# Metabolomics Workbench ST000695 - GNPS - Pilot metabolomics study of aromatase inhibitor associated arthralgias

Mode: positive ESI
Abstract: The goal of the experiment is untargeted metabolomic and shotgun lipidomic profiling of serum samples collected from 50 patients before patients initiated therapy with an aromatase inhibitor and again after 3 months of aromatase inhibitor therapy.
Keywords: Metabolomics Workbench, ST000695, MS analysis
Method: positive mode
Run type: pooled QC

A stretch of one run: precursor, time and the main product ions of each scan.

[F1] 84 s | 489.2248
Mz <- c(59.0622, 119.0853, 133.0638, 134.0708, 249.1229, 250.1163, 292.1618, 310.1802, 416.2267, 426.2153, 472.2808, 489.2236)
ab <- c(38, 11, 14, 4, 5, 19, 3, 5, 16, 4, 21, 100)

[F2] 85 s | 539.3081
Mz <- c(104.1105, 124.9972, 147.1142, 184.0750, 223.1637, 319.1879, 408.3219, 455.1874, 455.2115, 502.2693, 502.3113, 503.4086, 521.4155, 539.3149)
ab <- c(10, 3, 2, 9, 3, 3, 3, 7, 5, 4, 11, 8, 16, 100)

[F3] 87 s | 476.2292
Mz <- c(175.1175, 223.0477, 243.0139, 255.0568, 255.1103, 273.0685, 375.0986, 375.1270, 419.0810, 431.1716, 435.1169, 441.3218, 459.2540, 476.2261)
ab <- c(2, 1, 2, 2, 1, 2, 2, 1, 11, 100, 30, 5, 1, 37)

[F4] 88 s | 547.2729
Mz <- c(59.0626, 165.0941, 177.1109, 184.0732, 185.0764, 195.0372, 292.2322, 383.1414, 404.2358, 427.0047, 487.0331, 529.3302, 530.3704, 547.2766)
ab <- c(11, 6, 4, 49, 15, 6, 5, 5, 5, 7, 5, 8, 29, 100)

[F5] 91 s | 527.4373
Mz <- c(59.0632, 59.0905, 89.0631, 95.0901, 104.1092, 113.1001, 195.0349, 219.1716, 333.1597, 385.1595, 467.2018, 469.3580, 496.3517, 527.4402)
ab <- c(22, 1, 1, 1, 2, 2, 5, 7, 3, 1, 3, 3, 6, 100)

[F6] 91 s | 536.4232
Mz <- c(184.0795, 279.2334, 369.2696, 465.3729, 475.1823, 476.2196, 477.1610, 477.2211, 483.3681, 491.2357, 495.0961, 501.3961, 519.1972, 519.4073)
ab <- c(10, 11, 12, 33, 20, 11, 22, 24, 17, 11, 67, 100, 15, 62)

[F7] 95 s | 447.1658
Mz <- c(59.0628, 116.9674, 147.1176, 195.0343, 253.0891, 259.0127, 267.1638, 279.1128, 285.1772, 303.1883, 327.1863, 387.2422, 391.0991, 447.1658)
ab <- c(6, 4, 4, 28, 15, 6, 36, 3, 13, 3, 20, 3, 3, 100)

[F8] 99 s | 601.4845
Mz <- c(89.0599, 133.0856, 134.0890, 177.1116, 178.1148, 221.1367, 265.1639, 327.2039, 371.2219, 372.2316, 415.2520, 416.2551, 584.4426, 599.5389)
ab <- c(14, 29, 8, 14, 6, 7, 3, 4, 3, 5, 65, 100, 21, 4)

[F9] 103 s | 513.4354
Mz <- c(89.0601, 90.0630, 133.0854, 134.0889, 177.1106, 178.1147, 221.1454, 239.1479, 283.1751, 284.1737, 327.1987, 328.2024, 496.3891, 511.7778)
ab <- c(20, 5, 33, 9, 14, 6, 3, 4, 5, 4, 88, 100, 31, 4)

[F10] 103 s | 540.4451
Mz <- c(184.0754, 327.2042, 437.2018, 469.4164, 487.4108, 496.3482, 498.0928, 499.1985, 505.4258, 517.3692, 522.4327, 523.1797, 523.4268, 540.4446)
ab <- c(6, 10, 21, 7, 6, 7, 5, 10, 9, 7, 6, 4, 6, 100)

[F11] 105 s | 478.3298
Mz <- c(165.0288, 166.0371, 183.0403, 184.0452, 229.0014, 230.0035, 321.0301, 380.1083, 405.1218, 433.1513, 435.1656, 436.1703, 461.1828, 478.3273)
ab <- c(12, 7, 22, 8, 54, 15, 9, 14, 17, 21, 16, 100, 85, 64)

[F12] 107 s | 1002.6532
Mz <- c(459.2350, 496.3393, 498.3410, 499.3438, 518.3260, 522.3558, 523.3723, 534.2914, 536.2892, 544.3324, 754.9655, 896.4564, 991.6809, 1002.6556)
ab <- c(7, 41, 23, 9, 34, 10, 7, 38, 5, 6, 7, 8, 31, 100)

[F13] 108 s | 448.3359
Mz <- c(89.0610, 133.0857, 177.1105, 221.1334, 225.0426, 253.0899, 265.1722, 328.2231, 340.2058, 348.7218, 389.2625, 431.2058, 439.8217, 448.3397)
ab <- c(12, 11, 14, 10, 9, 5, 7, 7, 47, 39, 18, 100, 5, 73)

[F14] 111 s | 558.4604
Mz <- c(189.1621, 195.0349, 207.1743, 225.1821, 245.2257, 263.2367, 281.2463, 299.2567, 317.2676, 505.4218, 523.4321, 541.1376, 541.4441, 558.4572)
ab <- c(11, 12, 15, 11, 17, 22, 100, 45, 61, 17, 52, 5, 39, 41)

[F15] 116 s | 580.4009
Mz <- c(104.1071, 184.0724, 497.0915, 504.3428, 520.6778, 522.3526, 539.1324, 580.4048)
ab <- c(3, 10, 2, 5, 1, 100, 2, 14)

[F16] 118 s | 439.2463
Mz <- c(107.0866, 135.0791, 159.1163, 177.1305, 207.0994, 263.1280, 319.1936, 320.1973, 337.2060, 379.2166, 422.1823, 439.2463)
ab <- c(1, 3, 1, 1, 2, 3, 100, 2, 11, 22, 1, 25)

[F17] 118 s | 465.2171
Mz <- c(119.0858, 131.0870, 197.0719, 207.1212, 220.1237, 223.1490, 225.0638, 235.1479, 237.1604, 281.1049, 299.1221, 313.1330, 331.1463, 465.2155)
ab <- c(11, 8, 9, 7, 30, 9, 8, 100, 29, 16, 8, 13, 49, 16)

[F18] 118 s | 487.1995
Mz <- c(195.0332, 219.0524, 353.1308, 424.4073, 427.0063, 487.1985)
ab <- c(3, 19, 12, 2, 3, 100)

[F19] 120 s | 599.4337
Mz <- c(59.0624, 163.1167, 179.1050, 219.1721, 319.1924, 325.2120, 337.2028, 364.1857, 470.2276, 526.2819, 581.3865, 582.3329, 599.4371)
ab <- c(4, 1, 3, 4, 100, 1, 15, 2, 6, 4, 1, 2, 70)

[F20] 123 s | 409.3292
Mz <- c(57.0719, 149.0239, 151.0729, 153.0909, 163.0763, 165.0939, 177.0942, 193.1170, 233.1496, 279.2018, 293.2167, 321.2491, 391.3181, 409.3326)
ab <- c(5, 4, 9, 4, 13, 6, 8, 6, 7, 4, 13, 5, 9, 100)

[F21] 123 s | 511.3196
Mz <- c(86.0978, 104.1076, 105.1101, 124.9995, 184.0732, 185.0759, 327.2887, 328.2923, 434.2772, 493.3469, 509.7123)
ab <- c(4, 23, 7, 6, 100, 25, 2, 6, 3, 46, 3)

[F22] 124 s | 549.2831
Mz <- c(59.0629, 104.1092, 119.0851, 120.0887, 184.0710, 195.0381, 398.2007, 412.1846, 435.1647, 437.1754, 490.2400, 531.3637, 532.2772, 547.5999)
ab <- c(57, 18, 23, 12, 37, 8, 7, 11, 18, 11, 45, 22, 100, 15)

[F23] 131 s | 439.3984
Mz <- c(89.0608, 90.0640, 133.0857, 134.0893, 151.0970, 177.1114, 178.1156, 195.1220, 196.1257, 239.1484, 240.1515, 319.1919, 421.3514, 422.3539)
ab <- c(21, 4, 27, 9, 3, 7, 4, 3, 2, 100, 79, 3, 1, 66)

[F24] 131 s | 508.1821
Mz <- c(104.1077, 184.0736, 281.1164, 321.0261, 322.0326, 323.0306, 337.1807, 377.0876, 378.0925, 379.0954, 434.1563, 435.1588, 491.2213, 508.1837)
ab <- c(27, 11, 5, 10, 17, 21, 7, 11, 39, 59, 21, 78, 100, 5)

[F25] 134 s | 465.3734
Mz <- c(119.0849, 133.0839, 195.0444, 235.1350, 235.1512, 283.0467, 331.1380, 331.1599, 345.2052, 405.1945, 429.3351, 430.3308, 465.3678)
ab <- c(6, 12, 4, 4, 8, 20, 14, 9, 100, 16, 27, 22, 6)

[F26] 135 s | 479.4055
Mz <- c(59.0634, 195.0380, 299.1824, 359.2057, 419.2362, 443.3604, 479.4036)
ab <- c(12, 4, 26, 10, 6, 3, 100)

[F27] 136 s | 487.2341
Mz <- c(69.0737, 149.0369, 151.0543, 217.1017, 235.1083, 281.0677, 406.3660, 427.0124, 431.1799, 434.3798, 445.0161, 485.6653, 487.2345)
ab <- c(1, 2, 5, 14, 21, 18, 1, 9, 2, 4, 3, 4, 100)

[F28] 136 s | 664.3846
Mz <- c(184.0768, 219.1744, 259.1656, 295.1184, 470.3192, 517.2053, 535.2191, 535.2441, 536.3434, 573.2650, 604.2764, 647.2097, 647.3516, 664.3834)
ab <- c(14, 3, 7, 17, 3, 5, 11, 3, 5, 5, 7, 42, 95, 100)

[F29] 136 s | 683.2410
Mz <- c(116.9666, 146.8716, 195.0358, 232.9761, 324.8992, 427.0120, 445.0228, 507.2848, 546.3329, 554.8363, 589.3337, 589.3579, 623.3459, 683.2476)
ab <- c(5, 1, 70, 2, 1, 38, 12, 1, 2, 6, 2, 1, 3, 100)

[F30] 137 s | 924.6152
Mz <- c(133.0836, 195.1228, 377.3239, 394.3504, 411.0399, 438.3835, 531.2714, 546.3558, 548.2922, 668.2781, 924.6031)
ab <- c(2, 28, 61, 100, 1, 1, 6, 2, 2, 2, 6)

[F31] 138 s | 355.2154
Mz <- c(295.1932, 313.2036, 355.2176)
ab <- c(100, 27, 13)

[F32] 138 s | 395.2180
Mz <- c(89.0610, 133.0859, 134.0896, 156.9800, 170.9940, 177.1114, 195.1223, 196.1269, 313.1660, 331.1779, 354.1897, 372.2015, 378.3294, 395.2186)
ab <- c(19, 18, 7, 6, 6, 6, 100, 54, 50, 5, 20, 6, 94, 11)

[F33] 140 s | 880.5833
Mz <- c(119.0865, 133.0627, 151.0959, 235.1451, 263.1262, 307.1190, 333.2975, 350.3235, 397.1974, 411.1793, 531.2715, 548.2985, 820.5563, 880.5871)
ab <- c(5, 2, 3, 1, 3, 2, 3, 9, 7, 3, 100, 42, 4, 13)

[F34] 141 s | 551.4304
Mz <- c(119.0852, 120.0891, 133.0709, 237.1624, 280.1249, 294.9958, 295.1943, 309.1295, 313.2035, 357.2886, 413.1981, 414.2061, 534.2909, 551.4229)
ab <- c(22, 11, 9, 12, 11, 8, 72, 11, 22, 10, 10, 11, 100, 32)

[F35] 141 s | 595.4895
Mz <- c(277.2115, 279.2294, 391.3622, 401.1898, 403.3571, 405.3704, 435.3495, 523.4496, 541.4619, 559.4719, 560.4734, 577.4783, 578.4796, 595.4833)
ab <- c(7, 10, 11, 64, 8, 14, 18, 10, 9, 64, 39, 100, 20, 58)

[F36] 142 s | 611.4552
Mz <- c(277.2174, 279.2329, 280.2374, 295.1942, 313.2052, 355.2219, 392.3598, 403.3537, 404.3578, 551.4313, 558.4521, 569.4291, 576.4664, 594.4775)
ab <- c(4, 10, 7, 100, 29, 10, 4, 5, 7, 83, 16, 5, 50, 35)

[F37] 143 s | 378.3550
Mz <- c(151.0957, 196.1228, 232.9583, 256.9679, 257.9649, 275.9698, 279.0905, 279.0992, 325.2277, 333.2958, 343.2318, 361.2354, 361.3465, 378.3565)
ab <- c(14, 3, 2, 4, 3, 2, 5, 4, 3, 3, 2, 3, 2, 100)

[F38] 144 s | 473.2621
Mz <- c(59.0628, 116.9698, 195.0359, 217.0110, 279.0859, 279.1022, 295.1919, 301.1303, 311.2565, 355.2116, 372.2029, 377.1976, 413.2434, 473.2628)
ab <- c(23, 2, 12, 2, 5, 7, 3, 1, 2, 4, 2, 1, 2, 100)

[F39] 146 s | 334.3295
Mz <- c(93.0767, 133.0616, 137.1264, 148.8861, 150.0625, 187.1499, 232.9801, 298.2015, 317.2566, 334.3291)
ab <- c(5, 34, 24, 18, 25, 7, 46, 70, 13, 100)

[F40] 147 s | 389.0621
Mz <- c(114.9561, 116.9681, 134.9776, 152.9897, 195.0352, 311.0012, 329.0049, 371.0525, 389.0610)
ab <- c(1, 30, 4, 3, 100, 1, 2, 23, 8)

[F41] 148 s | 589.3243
Mz <- c(59.0632, 282.2560, 531.2607, 587.4567, 589.3248)
ab <- c(15, 1, 1, 1, 100)

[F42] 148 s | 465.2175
Mz <- c(119.0874, 220.1238, 223.1493, 225.0691, 234.1375, 235.1465, 236.1151, 236.1574, 237.1642, 281.1080, 299.1109, 331.1468, 331.1682, 465.2231)
ab <- c(7, 48, 32, 6, 6, 99, 5, 5, 14, 15, 5, 100, 4, 22)

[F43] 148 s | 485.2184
Mz <- c(223.0548, 271.2066, 297.0702, 305.2299, 305.2470, 321.2117, 323.2278, 324.3212, 327.2199, 365.2521, 365.2633, 381.2544, 429.1578, 485.2139)
ab <- c(20, 9, 7, 34, 5, 14, 5, 7, 2, 2, 7, 3, 42, 100)

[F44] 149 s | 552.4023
Mz <- c(104.1118, 120.0912, 184.0735, 195.0335, 341.1786, 478.3373, 479.1823, 487.2750, 496.3353, 511.1981, 524.2533, 535.2216, 535.3132, 552.3967)
ab <- c(5, 3, 29, 12, 5, 7, 3, 9, 91, 10, 7, 14, 23, 100)

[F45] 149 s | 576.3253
Mz <- c(119.0841, 133.0647, 232.9802, 263.1259, 279.1276, 307.1134, 382.2126, 397.1976, 411.1840, 496.4175, 515.2485, 516.2364, 531.2708, 576.3272)
ab <- c(31, 9, 7, 10, 3, 5, 4, 13, 5, 4, 4, 44, 100, 79)

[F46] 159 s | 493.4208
Mz <- c(59.0632, 195.0336, 252.0461, 307.1149, 308.1138, 313.1957, 363.1731, 364.1752, 419.2422, 420.2340, 433.2323, 458.3467, 476.3004, 493.4239)
ab <- c(13, 5, 5, 4, 6, 4, 6, 17, 5, 10, 3, 5, 25, 100)

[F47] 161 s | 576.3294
Mz <- c(119.0850, 133.0642, 235.1536, 243.0973, 247.1301, 261.1181, 263.1259, 307.1157, 397.1997, 411.1757, 529.5667, 531.2697, 558.4462, 576.3286)
ab <- c(28, 5, 1, 2, 1, 1, 7, 3, 11, 3, 1, 100, 1, 40)

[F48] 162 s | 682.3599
Mz <- c(393.0875, 525.1774, 581.2406, 637.3033, 682.3611)
ab <- c(1, 3, 12, 24, 100)

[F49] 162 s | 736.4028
Mz <- c(83.0861, 100.1114, 637.2922, 638.2991, 736.4077)
ab <- c(1, 10, 2, 3, 100)

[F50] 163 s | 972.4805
Mz <- c(525.1771, 581.2427, 637.3035, 638.3074, 654.3300, 655.3352, 972.4810)
ab <- c(2, 16, 100, 4, 24, 1, 15)

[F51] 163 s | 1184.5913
Mz <- c(119.0856, 263.1252, 307.1187, 397.1991, 411.1786, 531.2733, 548.2995, 581.2424, 637.3083, 654.3282, 1184.5985)
ab <- c(3, 1, 1, 5, 3, 100, 10, 1, 6, 2, 32)

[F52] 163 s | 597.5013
Mz <- c(263.2347, 280.2310, 281.2483, 317.2644, 403.3454, 404.3572, 543.4692, 544.4797, 561.4699, 561.4919, 562.4816, 562.5114, 579.4849, 579.5058)
ab <- c(14, 12, 49, 18, 24, 100, 42, 40, 24, 72, 96, 29, 35, 63)

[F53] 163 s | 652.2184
Mz <- c(89.0580, 184.0755, 592.4622, 635.2783, 635.3063, 637.2967, 637.3168)
ab <- c(1, 5, 5, 100, 26, 6, 6)

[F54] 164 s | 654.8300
Mz <- c(337.0231, 393.0857, 469.1169, 525.1782, 526.1813, 581.2399, 582.2452, 635.2638, 637.3013, 638.3074)
ab <- c(8, 8, 5, 23, 4, 73, 20, 1, 100, 54)

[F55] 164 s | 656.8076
Mz <- c(337.0233, 525.1759, 526.1810, 527.1815, 581.2386, 582.2429, 583.2463, 584.2504, 637.3003, 638.3043, 639.3088, 640.3123, 654.3270, 656.8068)
ab <- c(3, 4, 5, 11, 11, 10, 39, 3, 27, 4, 100, 9, 3, 6)

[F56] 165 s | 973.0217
Mz <- c(525.1756, 581.2406, 582.2449, 637.3029, 638.3081, 639.3099, 654.3299, 655.3337)
ab <- c(3, 17, 7, 100, 52, 1, 25, 12)

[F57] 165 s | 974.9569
Mz <- c(525.1802, 581.2410, 582.2432, 637.3016, 638.3074, 639.3076, 640.3127, 654.3306, 655.3267, 656.3373, 657.3307, 659.2845, 966.4514, 974.9557)
ab <- c(2, 16, 4, 100, 22, 15, 6, 15, 4, 4, 2, 67, 3, 46)

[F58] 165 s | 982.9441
Mz <- c(452.3783, 581.2444, 637.3033, 638.2828, 638.3363, 639.3191, 654.3352, 655.3391, 659.2708, 659.2851, 675.2598, 676.2653, 922.4148, 982.9371)
ab <- c(5, 13, 100, 2, 2, 1, 12, 2, 6, 3, 79, 3, 2, 29)

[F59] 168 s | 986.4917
Mz <- c(525.1806, 581.2402, 637.3036, 638.3087, 639.3069, 654.3297, 655.3326, 659.2849, 660.2962, 676.2573, 682.3610, 683.3626, 792.1953, 986.4981)
ab <- c(3, 16, 100, 5, 1, 19, 2, 3, 2, 2, 85, 4, 3, 31)

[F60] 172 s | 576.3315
Mz <- c(119.0856, 133.0645, 135.0795, 235.1471, 243.1007, 263.1275, 307.1166, 397.1973, 411.1782, 531.2725, 576.3300)
ab <- c(32, 6, 1, 2, 1, 12, 4, 15, 6, 100, 42)
